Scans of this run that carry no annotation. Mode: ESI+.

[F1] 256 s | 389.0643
MZ | norm. int.
116.968 | 309
134.978 | 46
195.036 | 1000
371.055 | 168
389.065 | 58

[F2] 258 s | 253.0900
MZ | norm. int.
59.063 | 474
116.968 | 696
134.980 | 57
152.988 | 33
195.036 | 1000
253.089 | 87

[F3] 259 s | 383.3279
MZ | norm. int.
59.062 | 32
158.997 | 25
225.178 | 24
270.245 | 20
322.990 | 61
323.236 | 21
323.320 | 47
325.286 | 55
338.346 | 44
339.017 | 37
347.318 | 119
350.340 | 157
365.321 | 88
383.330 | 1000

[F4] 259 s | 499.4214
MZ | norm. int.
59.063 | 371
195.032 | 73
373.972 | 202
377.278 | 304
378.270 | 102
391.970 | 69
469.365 | 38
499.428 | 1000

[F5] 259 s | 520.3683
MZ | norm. int.
89.063 | 46
100.110 | 36
116.966 | 78
116.974 | 33
195.039 | 1000
460.262 | 52

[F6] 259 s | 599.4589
MZ | norm. int.
59.063 | 174
133.089 | 31
177.114 | 35
195.036 | 81
405.389 | 27
451.254 | 28
539.237 | 77
539.261 | 62
582.336 | 24
582.382 | 32
582.451 | 24
590.867 | 118
590.892 | 27
599.451 | 1000

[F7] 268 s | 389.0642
MZ | norm. int.
116.968 | 273
134.978 | 38
195.036 | 1000
371.054 | 213
389.065 | 72

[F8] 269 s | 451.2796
MZ | norm. int.
59.062 | 1000
100.111 | 55
116.968 | 177
195.037 | 153
197.066 | 154
390.964 | 216
451.278 | 673

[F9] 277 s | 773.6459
MZ | norm. int.
184.072 | 77
376.288 | 127
419.317 | 46
436.309 | 1000
755.548 | 59
773.638 | 651

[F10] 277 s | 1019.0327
MZ | norm. int.
343.349 | 35
344.350 | 1000
681.682 | 726
1019.022 | 118

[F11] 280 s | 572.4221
MZ | norm. int.
83.087 | 11
100.113 | 144
249.066 | 7
305.131 | 24
361.193 | 108
417.255 | 100
473.319 | 190
570.590 | 9
572.422 | 1000

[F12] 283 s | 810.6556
MZ | norm. int.
184.074 | 31
361.193 | 160
417.255 | 262
473.317 | 1000
621.489 | 262
793.505 | 53
810.644 | 369

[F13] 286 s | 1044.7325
MZ | norm. int.
473.320 | 58
572.422 | 1000
1044.732 | 113

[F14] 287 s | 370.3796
MZ | norm. int.
59.063 | 1000
282.321 | 34
310.307 | 38
312.323 | 115
352.391 | 31
370.380 | 507

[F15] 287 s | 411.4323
MZ | norm. int.
83.087 | 66
100.113 | 1000
149.022 | 79
201.173 | 43
217.019 | 658
232.980 | 64
293.005 | 69
338.345 | 37
352.352 | 44
366.344 | 72
393.349 | 40
393.360 | 70
394.227 | 50
411.429 | 440

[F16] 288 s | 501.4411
MZ | norm. int.
59.063 | 423
381.241 | 25
466.307 | 28
501.439 | 1000

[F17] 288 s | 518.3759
MZ | norm. int.
83.087 | 30
100.112 | 374
249.065 | 222
305.128 | 230
360.325 | 105
361.192 | 796
417.261 | 531
460.324 | 71
473.313 | 1000
473.349 | 36
518.373 | 735

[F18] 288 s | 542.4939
MZ | norm. int.
83.087 | 20
100.113 | 409
206.995 | 62
225.011 | 141
235.033 | 38
237.048 | 28
241.000 | 58
243.009 | 39
253.039 | 46
495.294 | 56
507.339 | 332
507.435 | 32
525.408 | 16
542.491 | 1000

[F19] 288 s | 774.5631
MZ | norm. int.
125.001 | 8
184.073 | 163
185.076 | 14
615.487 | 9
615.500 | 10
633.510 | 45
756.551 | 225
772.102 | 16
774.554 | 1000

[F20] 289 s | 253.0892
MZ | norm. int.
59.063 | 444
116.968 | 727
134.979 | 60
152.989 | 32
195.037 | 1000
253.090 | 99

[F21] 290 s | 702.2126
MZ | norm. int.
207.033 | 45
223.064 | 163
266.999 | 134
281.051 | 222
284.331 | 43
297.083 | 115
341.018 | 328
355.070 | 745
371.101 | 667
429.088 | 470
445.119 | 464
519.138 | 43
667.177 | 142
702.212 | 1000

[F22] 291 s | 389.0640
MZ | norm. int.
116.968 | 292
134.977 | 39
195.036 | 1000
371.054 | 200
389.067 | 64

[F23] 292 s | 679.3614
MZ | norm. int.
59.063 | 111
184.072 | 42
237.084 | 20
284.327 | 40
294.188 | 25
386.270 | 21
386.285 | 17
522.468 | 8
538.446 | 10
679.363 | 1000

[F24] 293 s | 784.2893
MZ | norm. int.
100.113 | 180
184.073 | 179
339.284 | 46
403.051 | 15
598.484 | 26
599.017 | 31
599.492 | 19
623.476 | 14
625.513 | 176
643.526 | 229
721.507 | 26
766.516 | 91
766.546 | 83
784.293 | 1000

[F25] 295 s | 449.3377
MZ | norm. int.
59.063 | 813
116.964 | 111
195.040 | 178
255.004 | 82
256.956 | 110
284.323 | 87
431.015 | 445
449.337 | 1000

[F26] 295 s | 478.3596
MZ | norm. int.
116.968 | 155
195.036 | 1000
284.331 | 395
478.360 | 273

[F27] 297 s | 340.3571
MZ | norm. int.
57.072 | 13
60.046 | 24
71.088 | 16
100.112 | 12
136.928 | 8
173.080 | 8
254.290 | 12
280.066 | 6
296.319 | 7
305.213 | 7
322.248 | 7
323.082 | 7
323.257 | 21
340.357 | 1000

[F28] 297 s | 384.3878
MZ | norm. int.
59.062 | 326
88.079 | 82
103.079 | 31
175.129 | 45
282.316 | 81
285.030 | 37
298.310 | 61
336.359 | 38
342.336 | 42
348.360 | 66
366.371 | 992
367.273 | 113
367.347 | 55
384.383 | 1000

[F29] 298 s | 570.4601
MZ | norm. int.
89.060 | 37
100.115 | 21
133.086 | 58
177.111 | 32
221.142 | 26
254.281 | 32
265.163 | 20
284.333 | 612
311.258 | 41
371.224 | 209
459.044 | 32
535.435 | 71
553.424 | 43
570.460 | 1000

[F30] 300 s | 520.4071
MZ | norm. int.
116.968 | 119
195.035 | 727
237.084 | 1000
284.329 | 59
326.373 | 42
520.413 | 108

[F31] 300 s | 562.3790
MZ | norm. int.
116.966 | 102
195.036 | 1000
279.094 | 402
284.331 | 439
368.353 | 320
368.385 | 78
562.375 | 156

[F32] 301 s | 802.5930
MZ | norm. int.
184.073 | 178
643.527 | 19
784.581 | 419
802.590 | 1000

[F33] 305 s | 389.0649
MZ | norm. int.
116.968 | 323
134.978 | 40
195.036 | 1000
371.054 | 188
389.064 | 56

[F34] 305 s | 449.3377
MZ | norm. int.
59.063 | 1000
100.114 | 52
116.967 | 281
195.037 | 394
255.002 | 423
350.340 | 32
372.998 | 268
388.980 | 307
431.007 | 108
431.030 | 270
449.337 | 792

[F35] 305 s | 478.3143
MZ | norm. int.
116.967 | 132
195.036 | 1000
284.333 | 351
420.402 | 33
478.314 | 32

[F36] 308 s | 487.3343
MZ | norm. int.
97.077 | 18
100.109 | 19
146.873 | 23
195.033 | 32
232.982 | 49
263.084 | 142
319.146 | 289
324.902 | 20
375.209 | 562
427.010 | 251
431.238 | 34
431.272 | 432
445.015 | 29
487.341 | 1000

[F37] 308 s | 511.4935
MZ | norm. int.
59.062 | 157
177.119 | 6
184.072 | 7
217.023 | 36
284.330 | 27
284.352 | 55
390.962 | 80
424.379 | 111
430.409 | 84
453.413 | 10
453.440 | 114
476.425 | 64
494.432 | 76
511.496 | 1000

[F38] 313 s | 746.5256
MZ | norm. int.
184.074 | 209
195.038 | 16
284.329 | 7
313.272 | 24
514.467 | 77
561.481 | 155
574.496 | 23
605.523 | 41
638.446 | 37
638.467 | 20
687.565 | 10
697.521 | 15
728.489 | 16
746.535 | 1000

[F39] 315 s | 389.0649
MZ | norm. int.
116.968 | 300
134.979 | 49
195.036 | 1000
371.054 | 188
389.064 | 54

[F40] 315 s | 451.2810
MZ | norm. int.
59.062 | 551
116.969 | 35
116.984 | 23
195.033 | 303
373.961 | 126
390.960 | 129
406.958 | 175
433.431 | 181
434.345 | 339
434.366 | 68
451.278 | 1000

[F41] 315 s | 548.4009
MZ | norm. int.
116.967 | 155
134.975 | 37
177.032 | 57
195.036 | 1000
354.335 | 100
354.381 | 40
369.127 | 61
428.022 | 88
548.408 | 75

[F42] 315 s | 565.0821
MZ | norm. int.
116.968 | 38
195.035 | 283
268.949 | 32
310.999 | 37
329.007 | 114
371.054 | 1000
565.083 | 113

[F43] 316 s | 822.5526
MZ | norm. int.
184.074 | 75
343.197 | 36
483.249 | 33
623.498 | 32
639.471 | 32
639.497 | 124
681.510 | 29
735.401 | 38
735.444 | 61
759.440 | 41
763.492 | 71
764.546 | 21
804.556 | 109
822.557 | 1000

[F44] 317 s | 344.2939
MZ | norm. int.
133.083 | 7
152.061 | 13
153.074 | 12
215.025 | 12
228.098 | 8
230.150 | 9
233.035 | 17
251.041 | 13
314.250 | 19
327.079 | 208
327.203 | 37
328.264 | 100
329.272 | 23
344.295 | 1000

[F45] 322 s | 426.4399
MZ | norm. int.
59.062 | 495
100.113 | 267
282.305 | 79
284.297 | 50
284.332 | 80
288.929 | 80
336.869 | 87
368.386 | 1000
370.364 | 136
408.326 | 72
409.266 | 48
409.335 | 144
409.411 | 263
426.436 | 812

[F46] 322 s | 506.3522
MZ | norm. int.
116.966 | 146
195.036 | 1000
312.327 | 140
405.301 | 83
506.353 | 96

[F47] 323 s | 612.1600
MZ | norm. int.
207.033 | 124
223.065 | 267
225.039 | 37
267.004 | 131
281.053 | 1000
297.083 | 698
299.061 | 239
355.071 | 936
371.109 | 133
373.083 | 121
487.063 | 44
595.129 | 205
595.149 | 78
612.165 | 566

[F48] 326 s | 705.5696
MZ | norm. int.
86.095 | 43
124.995 | 52
184.073 | 1000
185.077 | 275
186.076 | 118
187.085 | 71
281.053 | 39
340.356 | 614
349.350 | 53
366.377 | 726
564.475 | 98

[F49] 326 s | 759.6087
MZ | norm. int.
184.073 | 348
600.510 | 54
618.511 | 87
701.552 | 1000
741.528 | 31

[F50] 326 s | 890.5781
MZ | norm. int.
339.290 | 43
385.273 | 39
391.320 | 54
613.517 | 1000
873.548 | 172
890.576 | 165

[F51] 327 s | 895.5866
MZ | norm. int.
184.072 | 155
701.555 | 1000
895.581 | 171

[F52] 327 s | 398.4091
MZ | norm. int.
59.062 | 1000
100.111 | 33
282.320 | 48
340.359 | 209
356.348 | 53
380.388 | 54
381.372 | 35
398.405 | 323

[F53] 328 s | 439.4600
MZ | norm. int.
59.061 | 47
83.087 | 98
100.113 | 1000
239.145 | 63
240.155 | 48
311.222 | 36
366.372 | 117
379.308 | 45
381.389 | 113
439.462 | 401

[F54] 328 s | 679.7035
MZ | norm. int.
184.073 | 1000
185.077 | 221
186.078 | 59
340.357 | 294
549.483 | 36
550.489 | 899

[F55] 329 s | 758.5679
MZ | norm. int.
184.073 | 173
281.057 | 15
573.489 | 17
599.500 | 55
617.449 | 51
617.509 | 159
617.559 | 14
699.455 | 18
700.523 | 51
715.415 | 51
715.465 | 12
720.476 | 12
740.516 | 40
758.561 | 1000

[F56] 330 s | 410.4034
MZ | norm. int.
59.063 | 120
71.087 | 62
115.077 | 116
149.022 | 1000
167.033 | 66
261.149 | 127
279.161 | 118
352.355 | 133
375.367 | 61
392.421 | 187
393.223 | 276
393.244 | 94
393.312 | 156
410.403 | 285

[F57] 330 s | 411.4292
MZ | norm. int.
149.022 | 41
217.017 | 1000
411.432 | 160

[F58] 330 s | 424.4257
MZ | norm. int.
59.062 | 1000
230.165 | 35
239.149 | 31
304.302 | 65
322.311 | 646
366.373 | 40
407.321 | 51
407.386 | 65
424.423 | 432

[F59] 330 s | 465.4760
MZ | norm. int.
83.089 | 36
100.113 | 1000
141.161 | 49
149.024 | 57
165.091 | 93
195.040 | 87
270.318 | 263
271.320 | 806
290.177 | 81
366.372 | 38
429.372 | 49
430.376 | 803
448.352 | 203
465.473 | 521

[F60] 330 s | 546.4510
MZ | norm. int.
55.055 | 30
83.087 | 50
100.112 | 810
116.968 | 62
195.037 | 162
334.234 | 31
352.354 | 96
427.010 | 44
546.447 | 1000

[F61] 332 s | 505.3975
MZ | norm. int.
59.063 | 750
116.969 | 33
172.175 | 24
195.038 | 59
505.399 | 1000

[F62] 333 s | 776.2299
MZ | norm. int.
223.064 | 74
266.999 | 86
281.051 | 241
297.084 | 76
341.019 | 223
355.070 | 559
371.102 | 556
415.034 | 44
429.088 | 279
445.120 | 281
503.107 | 190
519.141 | 70
741.194 | 226
776.231 | 1000

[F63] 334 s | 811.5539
MZ | norm. int.
184.072 | 42
339.288 | 63
340.289 | 41
575.496 | 88
577.516 | 37
625.520 | 289
626.520 | 1000
667.432 | 86
726.501 | 214
794.533 | 31
808.953 | 43

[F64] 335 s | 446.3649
MZ | norm. int.
61.014 | 41
71.051 | 42
71.087 | 33
87.027 | 70
89.007 | 104
107.016 | 141
159.046 | 45
359.298 | 1000
411.374 | 47
429.335 | 321
446.367 | 272

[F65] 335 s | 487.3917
MZ | norm. int.
59.063 | 1000
100.112 | 98
146.871 | 158
195.042 | 30
232.985 | 524
324.889 | 39
324.923 | 353
339.035 | 200
427.004 | 655
427.019 | 533
445.033 | 184
451.331 | 185
487.396 | 888

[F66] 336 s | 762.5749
MZ | norm. int.
184.073 | 199
577.512 | 42
704.519 | 1000
762.566 | 401

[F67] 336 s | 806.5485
MZ | norm. int.
184.073 | 179
185.081 | 21
576.352 | 28
619.441 | 25
621.517 | 50
623.488 | 32
647.495 | 97
648.453 | 25
665.510 | 63
707.502 | 21
748.541 | 102
788.516 | 90
788.551 | 33
806.553 | 1000

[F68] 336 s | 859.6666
MZ | norm. int.
184.073 | 131
339.286 | 50
625.517 | 902
842.505 | 148
859.660 | 1000

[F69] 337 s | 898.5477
MZ | norm. int.
184.074 | 122
704.519 | 1000
898.548 | 295

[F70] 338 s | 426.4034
MZ | norm. int.
58.888 | 31
59.063 | 1000
100.112 | 49
282.315 | 171
326.342 | 31
326.365 | 46
366.251 | 43
368.351 | 345
408.376 | 34
409.402 | 40
426.401 | 450

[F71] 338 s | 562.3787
MZ | norm. int.
116.968 | 95
195.036 | 1000
368.352 | 142
562.382 | 156

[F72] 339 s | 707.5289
MZ | norm. int.
184.073 | 1000
185.076 | 352
186.077 | 286
282.317 | 71
322.214 | 364
323.217 | 270
326.341 | 73
340.394 | 70
368.352 | 316
385.273 | 638
386.278 | 952
566.467 | 351
578.497 | 152
578.519 | 80

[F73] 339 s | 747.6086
MZ | norm. int.
184.073 | 315
689.556 | 1000

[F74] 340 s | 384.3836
MZ | norm. int.
59.051 | 54
121.063 | 17
142.122 | 24
177.125 | 17
280.300 | 52
282.314 | 95
285.033 | 17
296.292 | 17
298.307 | 40
302.294 | 18
326.342 | 26
366.370 | 113
367.373 | 20
384.383 | 1000

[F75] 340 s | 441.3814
MZ | norm. int.
59.063 | 1000
88.075 | 54
100.110 | 122
195.033 | 65
321.207 | 341
349.349 | 195
364.199 | 122
368.354 | 167
383.315 | 334
383.357 | 68
383.413 | 114
406.271 | 70
423.418 | 95
441.384 | 945

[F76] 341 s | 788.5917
MZ | norm. int.
184.073 | 219
603.522 | 53
730.535 | 1000
788.588 | 388

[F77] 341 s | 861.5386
MZ | norm. int.
184.073 | 56
339.290 | 72
341.304 | 58
601.521 | 899
625.521 | 1000
626.521 | 90
627.526 | 341
717.454 | 81
776.510 | 214
801.468 | 68
801.503 | 47
803.572 | 51
803.600 | 171
844.510 | 227

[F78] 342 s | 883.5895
MZ | norm. int.
100.113 | 31
184.073 | 205
283.019 | 65
623.502 | 55
689.557 | 1000

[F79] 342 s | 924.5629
MZ | norm. int.
184.073 | 104
730.536 | 1000
924.563 | 249

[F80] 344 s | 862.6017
MZ | norm. int.
184.073 | 112
804.554 | 1000
862.610 | 238

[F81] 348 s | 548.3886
MZ | norm. int.
251.045 | 58
307.109 | 144
363.169 | 587
419.234 | 363
475.295 | 1000
531.406 | 152
548.382 | 40

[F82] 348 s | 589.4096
MZ | norm. int.
59.063 | 159
195.036 | 8
311.263 | 9
314.285 | 9
363.216 | 7
395.087 | 7
427.010 | 22
531.397 | 11
531.688 | 25
533.346 | 185
589.411 | 1000

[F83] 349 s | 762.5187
MZ | norm. int.
184.073 | 32
577.517 | 1000
621.486 | 712
704.521 | 106
762.515 | 657

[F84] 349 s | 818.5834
MZ | norm. int.
184.072 | 113
338.211 | 32
339.287 | 1000
365.306 | 961
367.318 | 45
628.540 | 47
629.543 | 174
719.536 | 184
731.537 | 275
760.576 | 166
783.556 | 140
801.564 | 400
818.586 | 528

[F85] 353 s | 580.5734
MZ | norm. int.
195.036 | 87
225.233 | 74
226.215 | 125
243.244 | 73
254.249 | 37
281.295 | 91
282.278 | 176
299.303 | 78
481.470 | 1000
580.570 | 666

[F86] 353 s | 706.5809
MZ | norm. int.
184.073 | 388
185.077 | 123
186.078 | 96
187.081 | 12
563.497 | 13
688.583 | 15
706.575 | 1000

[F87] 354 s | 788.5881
MZ | norm. int.
184.074 | 237
603.533 | 644
647.501 | 43
730.536 | 1000

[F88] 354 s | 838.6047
MZ | norm. int.
184.073 | 119
653.542 | 80
780.552 | 1000
838.598 | 255

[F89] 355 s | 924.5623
MZ | norm. int.
184.073 | 111
730.537 | 1000
924.563 | 244

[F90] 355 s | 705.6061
MZ | norm. int.
125.000 | 36
184.074 | 1000
185.076 | 424
186.078 | 181
687.566 | 48

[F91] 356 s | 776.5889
MZ | norm. int.
184.073 | 188
591.533 | 196
604.537 | 42
718.537 | 1000

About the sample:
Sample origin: Homo sapiens
Material: cultured liver cells
Strain: Huh-7
Method: positive mode QTOF
Study: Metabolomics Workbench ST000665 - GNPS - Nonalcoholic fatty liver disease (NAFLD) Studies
